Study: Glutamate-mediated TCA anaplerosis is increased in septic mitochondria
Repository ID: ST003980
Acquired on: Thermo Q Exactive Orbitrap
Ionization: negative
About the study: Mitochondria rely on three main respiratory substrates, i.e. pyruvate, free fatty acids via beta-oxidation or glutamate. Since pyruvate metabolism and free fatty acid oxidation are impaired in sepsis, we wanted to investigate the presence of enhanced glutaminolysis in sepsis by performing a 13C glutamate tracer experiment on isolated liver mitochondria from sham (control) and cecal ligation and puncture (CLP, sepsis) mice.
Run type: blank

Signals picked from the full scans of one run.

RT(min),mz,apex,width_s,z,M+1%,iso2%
32.06,499.449,6.2e6,6,1,36,5
32.06,424.275,5.4e6,6,1,29,39
32.07,450.279,5.5e6,6,1,29,32
32.07,517.460,3.5e6,8,1,30,-
32.08,198.187,3.3e6,6,1,12,-
32.08,345.243,2.8e6,7,1,24,-
32.09,413.295,4.1e6,7,-,-,-
32.10,479.387,2.8e6,9,1,36,-
32.11,528.476,2.2e6,9,1,30,-
32.12,498.437,1.2e6,9,-,-,-
32.13,473.398,2.6e6,23,-,-,-
32.13,285.187,1.2e6,13,1,24,-
32.14,397.381,1.9e6,5,1,26,-
32.14,337.287,1.7e6,9,1,23,-
32.14,418.319,1.4e6,7,1,32,-
32.15,433.358,9.3e6,6,1,29,30
32.15,688.506,5.3e6,5,1,45,10
32.15,497.434,4.2e6,8,-,-,-
32.15,327.303,3.7e6,8,1,25,-
32.15,714.510,1.4e6,5,1,51,-
32.16,409.264,1.5e6,7,-,-,-
32.17,697.589,1.4e7,5,1,49,11
32.18,631.477,1.4e7,6,1,45,8
32.18,655.506,8.6e6,5,1,44,9
32.18,391.275,8.2e6,8,1,19,31
32.18,352.286,8.0e6,10,1,23,-
32.18,645.493,6.4e6,6,1,46,9
32.18,683.573,2.5e6,6,1,42,14
32.18,745.562,2.3e6,6,1,49,18
32.18,623.364,2.2e6,6,1,50,-
32.18,713.584,1.4e6,5,1,45,-
32.18,417.254,1.2e6,13,-,-,-
32.19,655.543,9.4e6,5,1,50,10
32.19,325.276,2.9e6,8,-,-,-
32.19,381.206,2.5e6,8,-,-,-
32.19,391.311,2.4e6,6,1,22,24
32.19,782.496,2.1e6,43,1,47,-
32.19,485.398,1.9e6,7,1,33,-
32.19,455.423,1.3e6,12,1,35,-
32.19,796.655,1.3e6,6,1,56,-
